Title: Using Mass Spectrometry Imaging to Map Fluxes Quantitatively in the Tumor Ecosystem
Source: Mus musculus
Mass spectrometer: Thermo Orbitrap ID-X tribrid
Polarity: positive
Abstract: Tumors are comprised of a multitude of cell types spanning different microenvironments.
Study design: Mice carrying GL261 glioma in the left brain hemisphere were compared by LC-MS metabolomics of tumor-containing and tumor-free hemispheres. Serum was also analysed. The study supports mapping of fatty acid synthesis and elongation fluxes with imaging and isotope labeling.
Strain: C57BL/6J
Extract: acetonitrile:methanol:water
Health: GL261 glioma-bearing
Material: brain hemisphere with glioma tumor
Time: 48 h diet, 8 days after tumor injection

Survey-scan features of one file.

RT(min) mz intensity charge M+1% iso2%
4.37 214.143 2.7e3 - - -
4.37 78.009 2.7e3 - - -
4.37 154.086 2.6e3 - - -
4.37 100.051 2.4e3 - - -
4.37 82.065 2.1e3 - - -
4.40 176.128 4.9e4 1 10 -
4.40 616.177 3.9e4 1 36 -
4.40 190.107 3.6e4 - - -
4.40 123.055 3.4e4 - - -
4.40 130.159 2.1e4 - - -
4.40 102.054 1.6e4 - - -
4.40 203.086 1.5e4 - - -
4.40 121.086 1.3e4 - - -
4.40 166.086 1.3e4 1 19 -
4.40 123.964 1.1e4 - - -
4.40 120.081 1.0e4 - - -
4.40 172.116 9.6e3 - - -
4.40 211.980 7.2e3 - - -
4.40 227.114 6.7e3 - - -
4.40 220.081 6.0e3 - - -
4.40 123.100 5.8e3 - - -
4.40 92.032 5.7e3 - - -
4.40 691.598 5.4e3 - - -
4.40 249.147 5.2e3 - - -
4.40 290.248 4.9e3 - - -
4.40 213.978 4.7e3 - - -
4.40 126.055 4.6e3 - - -
4.40 444.404 4.6e3 - - -
4.40 552.871 4.6e3 - - -
4.40 109.076 3.8e3 - - -
4.40 112.075 3.3e3 - - -
4.40 253.006 3.2e3 - - -
4.40 270.144 3.2e3 - - -
4.40 783.572 3.2e3 - - -
4.40 70.065 2.8e3 - - -
4.40 522.598 2.1e3 - - -
4.43 134.035 2.4e4 - - -
4.43 133.029 1.8e4 - - -
4.43 138.091 1.8e4 - - -
4.43 228.036 7.7e3 - - -
4.43 162.112 4.2e3 - - -
4.43 146.027 3.8e3 - - -
4.43 104.107 3.6e3 - - -
4.43 110.060 3.6e3 - - -
4.43 87.026 3.2e3 - - -
4.43 105.037 3.1e3 - - -
4.43 164.092 3.0e3 - - -
4.43 198.112 2.8e3 - - -
4.47 112.050 3.7e4 - - -
4.47 765.228 1.3e4 1 49 -
4.47 87.026 1.2e4 - - -
4.47 151.056 6.2e3 - - -
4.47 299.110 4.0e3 - - -
4.47 614.181 3.9e3 - - -
4.47 132.138 2.6e3 - - -
4.47 762.591 2.6e3 - - -
4.47 94.052 2.5e3 - - -
4.47 239.135 2.5e3 - - -
4.47 252.109 2.3e3 - - -
4.50 144.980 4.5e4 - - -
4.50 146.978 2.2e4 - - -
4.50 151.059 2.1e4 - - -
4.50 253.082 1.2e4 - - -
4.50 119.016 9.2e3 - - -
4.50 151.096 3.2e3 - - -
4.50 253.129 2.8e3 - - -
4.50 576.410 2.4e3 - - -
4.53 166.086 4.9e4 1 10 -
4.53 203.103 2.0e4 - - -
4.53 204.087 1.9e4 - - -
4.53 115.050 1.8e4 - - -
4.53 224.113 1.6e4 - - -
4.53 665.583 1.2e4 - - -
4.53 160.108 1.0e4 - - -
4.53 254.080 7.0e3 - - -
4.53 222.097 6.8e3 - - -
4.53 80.045 6.5e3 - - -
4.53 176.971 6.1e3 - - -
4.53 107.060 4.7e3 - - -
4.53 96.044 4.7e3 - - -
4.53 144.065 4.6e3 - - -
4.53 131.118 4.4e3 - - -
4.53 177.087 3.8e3 - - -
4.53 74.060 3.7e3 - - -
4.53 84.044 3.4e3 - - -
4.53 748.528 3.1e3 - - -
4.53 494.005 2.8e3 - - -
4.53 133.059 2.6e3 - - -
4.56 244.088 2.4e4 - - -
4.56 186.076 8.6e3 - - -
4.56 90.055 7.6e3 - - -
4.56 332.325 6.7e3 - - -
4.56 218.113 5.2e3 - - -
4.56 171.149 4.6e3 - - -
4.56 90.021 3.9e3 - - -
4.56 168.065 3.4e3 - - -
4.56 190.067 2.9e3 - - -
4.56 120.065 2.7e3 - - -
4.59 95.060 1.2e4 - - -
4.59 113.047 1.1e4 - - -
4.59 145.985 9.7e3 - - -
4.59 188.128 8.7e3 - - -
4.59 94.040 7.2e3 - - -
4.59 547.916 5.3e3 - - -
4.59 182.048 4.9e3 - - -
4.59 512.173 3.8e3 - - -
4.59 72.080 3.7e3 - - -
4.59 132.065 3.7e3 - - -
4.59 231.047 2.2e3 - - -
4.63 104.070 4.6e4 - - -
4.63 104.037 3.7e4 - - -
4.63 244.129 3.1e4 - - -
4.63 116.143 2.2e4 - - -
4.63 455.181 2.0e4 1 23 -
4.63 159.092 1.9e4 - - -
4.63 430.157 1.5e4 - - -
4.63 118.064 1.2e4 - - -
4.63 106.052 1.1e4 - - -
4.63 275.160 9.7e3 - - -
4.63 103.075 8.6e3 - - -
4.63 111.055 6.6e3 - - -
4.63 80.045 6.2e3 - - -
4.63 230.113 6.0e3 - - -
4.63 95.023 5.7e3 - - -
4.63 474.894 5.5e3 - - -
4.63 88.076 5.4e3 - - -
4.63 130.065 5.4e3 - - -
4.63 99.055 5.0e3 - - -
4.63 290.269 3.8e3 - - -
4.63 416.185 3.1e3 - - -
4.63 163.075 2.9e3 - - -
4.63 288.056 2.7e3 - - -
4.63 176.091 2.3e3 - - -
4.63 526.003 2.1e3 - - -
4.66 144.081 4.4e4 1 9 -
4.66 105.045 4.4e4 - - -
4.66 205.094 4.3e4 - - -
4.66 95.024 3.4e4 - - -
4.66 245.161 3.2e4 1 16 -
4.66 94.040 1.9e4 - - -
4.66 132.081 1.6e4 - - -
4.66 170.060 1.5e4 - - -
4.66 121.086 1.2e4 - - -
4.66 114.091 1.2e4 - - -
4.66 91.054 1.1e4 - - -
4.66 134.081 1.0e4 - - -
4.66 89.060 9.9e3 - - -
4.66 123.080 8.5e3 - - -
4.66 310.176 8.3e3 - - -
4.66 133.063 8.1e3 - - -
4.66 348.066 7.1e3 - - -
4.66 509.160 6.2e3 - - -
4.66 245.090 5.8e3 - - -
4.66 117.057 5.6e3 - - -
4.66 195.122 5.5e3 - - -
4.66 129.102 5.0e3 - - -
4.66 110.071 4.6e3 - - -
4.66 160.076 4.3e3 - - -
4.66 215.139 4.1e3 - - -
4.66 143.073 4.1e3 - - -
4.66 426.044 4.0e3 - - -
4.66 115.054 3.8e3 - - -
4.66 468.941 3.2e3 - - -
4.66 249.061 3.0e3 - - -
4.66 532.384 3.0e3 - - -
4.66 193.133 2.9e3 - - -
4.66 162.008 2.7e3 - - -
4.66 159.076 2.7e3 - - -
4.66 97.076 2.6e3 - - -
4.66 226.107 2.6e3 - - -
4.66 403.232 2.4e3 - - -
4.66 214.127 2.1e3 - - -
4.69 112.048 2.1e4 - - -
4.69 145.134 1.3e4 - - -
4.69 146.058 1.1e4 - - -
4.69 112.047 9.7e3 - - -
4.69 93.045 8.5e3 - - -
4.69 83.060 7.5e3 - - -
4.69 282.049 7.1e3 - - -
4.69 74.096 6.5e3 - - -
4.69 144.079 5.0e3 - - -
4.69 80.024 4.9e3 - - -
4.69 152.070 4.7e3 - - -
4.69 116.037 4.5e3 - - -
4.69 148.096 4.5e3 - - -
4.69 320.295 4.2e3 - - -
4.69 142.065 3.9e3 - - -
4.69 75.010 2.7e3 - - -
4.69 267.058 2.4e3 - - -
4.69 161.092 2.1e3 - - -
4.72 132.056 1.2e4 - - -
4.72 469.938 1.1e4 1 33 -
4.72 86.060 1.1e4 - - -
4.72 123.100 7.5e3 - - -
4.72 666.586 6.5e3 - - -
4.72 153.041 6.0e3 - - -
4.72 199.181 6.0e3 - - -
4.72 391.961 5.8e3 - - -
4.72 87.044 5.3e3 - - -
4.72 205.090 4.4e3 - - -
4.72 108.068 3.9e3 - - -
4.72 213.120 3.2e3 - - -
4.72 142.086 2.9e3 - - -
4.72 203.183 2.8e3 - - -
4.72 182.081 2.7e3 - - -
4.72 169.086 2.5e3 - - -
4.72 143.081 2.5e3 - - -
4.72 141.066 2.4e3 - - -
4.72 268.099 2.3e3 - - -
4.75 138.091 1.9e4 - - -
4.75 188.067 1.8e4 - - -
4.75 378.133 1.7e4 - - -
4.75 244.079 1.1e4 - - -
4.75 100.076 9.6e3 - - -
4.75 103.075 8.1e3 - - -
4.75 204.134 7.2e3 - - -
4.75 130.050 6.5e3 - - -
4.75 126.055 6.5e3 - - -
4.75 213.073 6.0e3 - - -
4.75 102.055 5.2e3 - - -
4.75 99.055 4.8e3 - - -
4.75 261.121 4.1e3 - - -
4.75 189.123 4.0e3 - - -
4.75 205.118 4.0e3 - - -
4.75 112.087 3.9e3 - - -
4.75 171.149 3.5e3 - - -
4.75 124.039 3.2e3 - - -
4.75 222.097 3.2e3 - - -
4.75 236.938 2.4e3 - - -
4.75 183.101 2.3e3 - - -
4.75 77.026 2.1e3 - - -
4.79 118.085 3.4e4 - - -
4.79 148.097 2.8e4 - - -
4.79 114.091 1.4e4 - - -
4.79 130.084 1.2e4 - - -
4.79 106.053 1.1e4 - - -
4.79 189.087 8.3e3 - - -
4.79 89.060 8.2e3 - - -
4.79 240.084 7.7e3 - - -
4.79 88.076 7.2e3 - - -
4.79 152.071 7.2e3 - - -
4.79 123.080 5.7e3 - - -
4.79 111.055 5.2e3 - - -
4.79 84.044 4.6e3 - - -
4.79 166.107 4.0e3 - - -
4.79 146.081 3.6e3 - - -
4.79 451.927 3.4e3 - - -
4.79 75.010 3.4e3 - - -
4.79 298.097 3.4e3 - - -
4.79 310.114 3.2e3 - - -
4.79 529.905 3.2e3 - - -
4.79 373.950 2.6e3 - - -
4.79 115.075 2.5e3 - - -
4.82 72.080 5.3e4 - - -
4.82 457.112 1.5e4 - - -
4.82 218.102 1.1e4 - - -
4.82 158.154 7.9e3 - - -
4.82 163.071 7.1e3 - - -
4.82 74.024 6.0e3 - - -
4.82 74.096 5.8e3 - - -
4.82 176.971 5.2e3 - - -
4.82 423.183 4.4e3 - - -
4.82 107.060 4.4e3 - - -
4.82 126.066 4.2e3 - - -
4.82 105.954 4.2e3 - - -
4.85 257.074 7.9e3 - - -
4.85 243.109 6.2e3 - - -
4.85 196.097 5.9e3 - - -
4.85 366.133 5.2e3 - - -
4.85 151.096 4.2e3 - - -
4.85 113.071 3.2e3 - - -
4.88 81.044 4.1e4 - - -
4.88 84.080 3.7e4 1 14 -
4.88 116.070 2.7e4 - - -
4.88 119.088 2.3e4 1 15 -
4.88 102.127 2.2e4 - - -
4.88 166.070 1.5e4 - - -
4.88 290.160 8.3e3 - - -
4.88 217.155 5.8e3 - - -
4.88 203.136 5.4e3 - - -
4.88 115.087 3.9e3 - - -
4.88 228.123 2.9e3 - - -
4.88 630.848 2.6e3 - - -
4.88 103.050 2.6e3 - - -
4.91 203.139 4.4e4 - - -
4.91 194.085 4.1e4 - - -
4.91 131.090 2.7e4 - - -
4.91 733.256 1.6e4 1 23 -
4.91 163.053 1.1e4 - - -
4.91 73.084 1.0e4 - - -
4.91 551.981 9.4e3 - - -
4.91 83.060 6.7e3 - - -
4.91 356.218 5.5e3 - - -
4.91 116.037 4.4e3 - - -
4.91 162.050 3.3e3 - - -
4.91 379.171 2.5e3 - - -
4.91 151.086 2.1e3 - - -
4.95 367.143 1.3e4 - - -
4.95 474.002 5.7e3 - - -
4.95 192.122 4.2e3 - - -
4.95 154.086 2.4e3 - - -
4.98 160.095 1.7e4 - - -
4.98 240.109 1.5e4 - - -
4.98 145.985 8.9e3 - - -
4.98 70.063 8.0e3 - - -
4.98 107.060 5.3e3 - - -
4.98 252.144 4.7e3 - - -
5.01 786.165 3.8e4 1 46 -
5.01 163.053 2.8e4 - - -
5.01 145.134 1.4e4 - - -
5.01 141.999 8.8e3 - - -
5.01 176.971 5.5e3 - - -
5.01 176.128 4.9e3 - - -
5.01 108.068 4.7e3 - - -
5.01 444.332 3.6e3 - - -
5.01 198.953 3.0e3 - - -
5.04 731.241 2.3e4 1 41 -
5.04 362.086 1.7e4 - - -
5.04 138.053 1.6e4 - - -
5.04 456.883 1.2e4 - - -
5.04 116.080 1.1e4 - - -
5.04 116.062 9.8e3 - - -
5.04 160.034 8.2e3 - - -
5.04 378.905 6.2e3 - - -
5.04 116.100 5.3e3 - - -
5.04 498.281 5.1e3 - - -
5.04 129.102 4.9e3 - - -
5.04 99.055 4.6e3 - - -
5.04 103.131 4.6e3 - - -
5.04 75.010 4.1e3 - - -
5.07 219.019 3.6e4 - - -
5.07 327.158 3.0e4 - - -
5.07 198.089 3.0e4 - - -
5.07 98.984 1.9e4 - - -
5.07 123.964 1.8e4 - - -
5.07 194.048 1.7e4 - - -
5.07 221.017 1.6e4 - - -
5.07 103.956 1.3e4 - - -
5.07 430.157 1.0e4 - - -
5.07 158.154 9.1e3 - - -
5.07 534.860 7.2e3 - - -
5.07 105.954 5.7e3 - - -
5.07 90.021 5.6e3 - - -
5.07 139.050 4.2e3 - - -
5.07 210.899 2.8e3 - - -
5.10 362.121 3.1e4 - - -
5.10 291.022 1.0e4 - - -
5.10 112.087 4.7e3 - - -
5.10 235.080 3.6e3 - - -
5.10 354.202 3.5e3 - - -
5.10 97.076 3.2e3 - - -
5.14 269.040 4.3e4 - - -
5.14 242.066 4.3e4 1 14 -
5.14 224.055 1.9e4 - - -
5.14 95.013 1.7e4 - - -
5.14 357.129 1.5e4 - - -
5.14 173.021 1.3e4 - - -
5.14 100.076 1.1e4 - - -
5.14 80.045 6.5e3 - - -
5.14 109.076 5.5e3 - - -
5.14 110.060 4.1e3 - - -
5.14 195.088 3.2e3 - - -
5.14 127.087 3.1e3 - - -
5.17 98.984 4.8e4 - - -
5.17 80.049 2.8e4 - - -
5.17 190.143 1.5e4 - - -
5.17 145.133 1.1e4 - - -
5.17 134.081 1.0e4 - - -
5.17 152.071 9.7e3 - - -
5.17 231.167 5.4e3 - - -
5.17 96.044 4.9e3 - - -
5.20 231.170 5.6e4 1 12 -
5.20 100.076 2.2e4 - - -
5.20 264.048 1.7e4 - - -
5.20 201.016 1.3e4 - - -
5.20 275.135 8.9e3 - - -
5.20 83.060 7.8e3 - - -
5.20 88.076 6.9e3 - - -
5.20 115.050 3.5e3 - - -
5.20 691.598 3.4e3 - - -
5.23 104.037 3.2e4 - - -
5.23 189.122 2.6e4 - - -
5.23 146.092 2.3e4 - - -
5.23 95.060 1.7e4 - - -
5.23 116.143 1.7e4 - - -
5.23 133.061 1.3e4 - - -
5.23 153.041 1.3e4 - - -
5.23 146.079 1.1e4 - - -
5.23 128.071 1.0e4 - - -
5.23 103.075 1.0e4 - - -
5.23 148.060 7.1e3 - - -
5.23 222.998 6.4e3 - - -
5.23 250.051 4.6e3 - - -
5.26 170.090 5.4e4 - - -
5.26 127.073 4.7e4 - - -
5.26 123.964 3.0e4 - - -
5.26 130.159 2.5e4 - - -
5.26 112.051 2.4e4 - - -
5.26 202.180 2.2e4 - - -
5.26 123.055 2.2e4 - - -
